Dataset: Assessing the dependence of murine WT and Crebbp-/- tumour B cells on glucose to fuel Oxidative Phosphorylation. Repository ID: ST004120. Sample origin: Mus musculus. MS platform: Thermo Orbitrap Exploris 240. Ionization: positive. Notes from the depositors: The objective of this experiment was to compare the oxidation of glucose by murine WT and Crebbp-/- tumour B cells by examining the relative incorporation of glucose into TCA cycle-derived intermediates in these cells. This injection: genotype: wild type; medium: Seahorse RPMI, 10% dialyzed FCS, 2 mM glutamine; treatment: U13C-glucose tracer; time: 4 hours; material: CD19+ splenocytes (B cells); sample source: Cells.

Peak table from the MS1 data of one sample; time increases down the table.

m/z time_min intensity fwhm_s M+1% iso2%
118.086 11.20 6.3e5 15 - -
212.088 11.20 2.9e5 64 - -
779.519 11.20 6.7e4 5 - -
467.978 11.24 5.4e4 109 - -
228.196 11.28 4.2e5 505 - -
353.207 11.28 1.2e5 433 - -
226.180 11.28 7.8e4 153 - -
299.258 11.28 5.1e4 52 - -
370.186 11.28 4.9e4 83 - -
316.162 11.28 4.3e4 68 - -
243.158 11.30 4.3e4 14 - -
194.085 11.32 7.3e5 9 - -
95.061 11.35 1.0e6 10 - -
354.036 11.35 1.7e5 190 - -
382.201 11.35 1.4e5 87 19 -
198.906 11.37 7.0e4 138 - -
473.995 11.37 5.1e4 58 - -
133.097 11.40 1.7e5 13 - -
116.071 11.41 1.1e5 24 - -
164.930 11.45 1.3e5 242 - -
95.061 11.48 1.0e6 8 - -
261.121 11.48 9.7e4 117 - -
118.086 11.49 6.3e5 13 - -
332.041 11.49 4.6e4 47 - -
212.090 11.51 2.8e5 13 - -
239.932 11.51 4.4e4 186 - -
194.085 11.54 7.7e5 9 - -
202.166 11.56 1.2e5 16 - -
201.973 11.58 9.3e4 174 - -
617.948 11.59 5.1e4 8 - -
828.758 11.62 5.0e4 13 - -
621.695 11.66 6.1e4 11 - -
212.089 11.69 2.9e5 61 - -
212.088 11.74 2.4e5 8 - -
255.098 11.74 1.1e5 15 - -
212.138 11.88 5.9e4 28 - -
246.181 11.90 6.2e5 11 13 -
146.081 11.90 4.3e4 97 - -
370.001 11.91 8.0e4 88 - -
391.983 11.93 4.3e4 102 - -
194.085 11.96 8.2e5 26 - -
186.124 11.98 3.1e5 14 - -
275.091 11.99 8.8e4 203 - -
710.508 11.99 7.6e4 5 - -
95.061 12.01 1.0e6 9 - -
118.086 12.01 5.9e5 8 - -
97.991 12.03 2.7e5 126 - -
98.071 12.06 2.0e5 4 - -
103.087 12.06 1.4e5 4 - -
407.193 12.06 5.6e4 7 - -
176.924 12.11 6.4e4 25 - -
147.113 12.16 2.5e5 6 11 -
315.301 12.16 5.6e4 37 - -
212.103 12.17 2.9e5 5 - -
194.102 12.17 4.5e4 67 - -
130.086 12.19 6.8e4 18 - -
358.201 12.20 2.0e5 12 - -
621.570 12.20 7.7e4 7 - -
251.054 12.20 5.5e4 55 - -
238.643 12.24 9.1e4 37 19 -
226.993 12.25 5.5e4 44 - -
186.124 12.27 3.3e5 12 - -
709.648 12.27 6.3e4 10 - -
503.230 12.27 6.1e4 22 - -
252.049 12.27 4.4e4 48 - -
95.061 12.30 1.0e6 17 - -
175.133 12.30 4.8e4 106 - -
223.955 12.32 5.1e4 97 - -
194.085 12.35 8.4e5 15 - -
100.077 12.37 1.2e5 3 - -
343.165 12.37 5.1e4 33 - -
421.174 12.38 6.7e4 39 - -
212.111 12.38 5.5e4 43 - -
335.158 12.38 4.8e4 92 - -
118.086 12.41 6.8e5 14 - -
276.196 12.41 4.3e5 455 - -
186.124 12.43 3.1e5 9 - -
175.114 12.50 1.1e5 5 - -
710.508 12.50 4.9e4 21 - -
114.055 12.50 4.4e4 31 - -
621.194 12.51 6.0e4 20 - -
212.088 12.53 2.7e5 9 - -
97.991 12.54 3.0e5 43 - -
175.114 12.54 2.0e5 13 - -
710.365 12.54 7.9e4 11 - -
175.112 12.54 6.9e4 11 - -
212.054 12.56 5.1e4 14 - -
130.098 12.58 1.7e5 14 - -
127.098 12.58 9.8e4 12 - -
157.108 12.58 4.4e4 15 - -
197.101 12.59 2.0e5 11 - -
597.295 12.59 1.2e5 13 25 -
219.083 12.59 5.9e4 11 - -
174.087 12.59 4.5e4 19 - -
176.116 12.61 3.9e5 15 8 -
118.086 12.62 6.2e5 9 - -
116.071 12.62 1.3e5 20 - -
175.115 12.62 1.2e5 6 - -
158.092 12.62 1.2e5 15 - -
388.203 12.62 7.7e4 13 - -
368.196 12.62 6.2e4 12 - -
254.092 12.62 5.1e4 12 - -
212.089 12.66 2.8e5 3 - -
215.094 12.69 1.5e5 163 15 -
212.100 12.71 5.2e5 14 - -
186.124 12.71 3.3e5 30 - -
139.018 12.71 2.2e5 191 - -
100.074 12.72 5.4e4 24 - -
709.935 12.76 1.1e5 6 - -
194.085 12.80 9.2e5 21 - -
98.071 12.80 1.6e5 4 - -
103.087 12.80 1.4e5 4 - -
85.076 12.80 6.3e4 9 - -
154.044 12.80 4.5e4 31 - -
95.061 12.82 1.1e6 15 - -
710.078 12.85 1.1e5 15 - -
621.194 12.85 5.2e4 7 - -
212.088 12.92 3.0e5 4 - -
95.061 12.94 9.8e5 5 - -
252.049 12.94 5.2e4 13 - -
251.054 12.95 6.9e4 87 - -
827.923 12.98 4.4e4 19 100 -
291.069 13.02 1.3e5 206 - -
212.138 13.02 5.5e4 10 - -
118.086 13.03 6.0e5 9 - -
203.081 13.13 2.6e5 94 - -
621.194 13.15 4.5e4 25 - -
175.133 13.18 4.9e4 43 - -
212.110 13.23 4.6e4 8 - -
100.075 13.25 1.5e5 5 - -
621.444 13.25 5.2e4 23 - -
95.061 13.26 9.6e5 15 - -
274.057 13.26 7.8e4 186 - -
209.069 13.31 4.4e4 76 - -
252.049 13.33 5.6e4 18 - -
212.088 13.36 2.8e5 27 - -
343.165 13.36 7.8e4 93 - -
194.085 13.43 8.1e5 14 - -
212.137 13.43 5.5e4 24 - -
118.086 13.44 6.4e5 18 - -
405.200 13.44 3.9e5 288 - -
112.076 13.44 4.3e4 136 - -
212.090 13.46 2.8e5 11 - -
174.001 13.48 6.1e4 22 - -
95.061 13.49 1.0e6 7 - -
193.095 13.49 1.2e5 131 - -
234.074 13.54 8.2e4 9 - -
447.161 13.56 6.9e4 70 - -
252.050 13.62 5.1e4 7 - -
351.938 13.65 9.0e4 93 - -
827.923 13.65 5.4e4 24 - -
250.994 13.65 4.5e4 77 - -
335.158 13.67 5.5e4 117 - -
503.230 13.69 6.8e4 16 - -
118.086 13.70 6.1e5 15 - -
828.089 13.70 5.4e4 9 - -
212.089 13.72 2.4e5 19 - -
406.202 13.72 8.8e4 154 - -
123.040 13.74 2.3e5 263 13 -
375.938 13.75 4.9e4 49 - -
98.071 13.77 1.3e5 5 - -
212.099 13.78 6.6e5 4 - -
446.169 13.80 1.3e5 122 15 -
313.934 13.80 4.6e4 97 - -
128.082 13.83 1.4e5 262 - -
194.085 13.85 8.6e5 27 - -
709.792 13.85 6.0e4 14 - -
226.180 13.87 6.7e4 217 - -
621.319 13.87 5.0e4 9 - -
502.728 13.88 1.6e5 119 - -
212.089 13.90 2.8e5 25 - -
186.124 13.91 3.2e5 69 - -
212.102 13.95 3.1e5 70 - -
233.968 13.95 7.6e4 110 - -
212.138 13.96 6.3e4 16 - -
100.039 14.01 4.3e4 356 - -
257.968 14.03 5.2e4 69 - -
346.982 14.06 6.0e4 52 - -
194.085 14.09 8.8e5 9 - -
212.088 14.11 2.8e5 17 - -
828.090 14.11 5.2e4 7 - -
155.990 14.11 4.4e4 89 - -
198.001 14.13 8.7e4 100 - -
512.735 14.14 4.6e4 65 - -
194.085 14.16 8.0e5 6 - -
197.017 14.16 8.7e4 79 - -
175.133 14.16 5.6e4 66 - -
212.053 14.16 5.3e4 13 - -
118.086 14.19 6.0e5 8 - -
122.006 14.21 7.4e4 130 - -
214.102 14.22 7.2e4 55 - -
407.193 14.24 7.9e4 77 - -
710.222 14.24 5.0e4 8 - -
95.061 14.26 9.9e5 14 - -
445.165 14.26 7.7e5 131 - -
212.089 14.26 2.6e5 17 - -
212.107 14.26 5.2e4 38 - -
212.053 14.27 5.6e4 7 - -
290.035 14.29 1.2e5 192 - -
119.040 14.29 6.4e4 95 - -
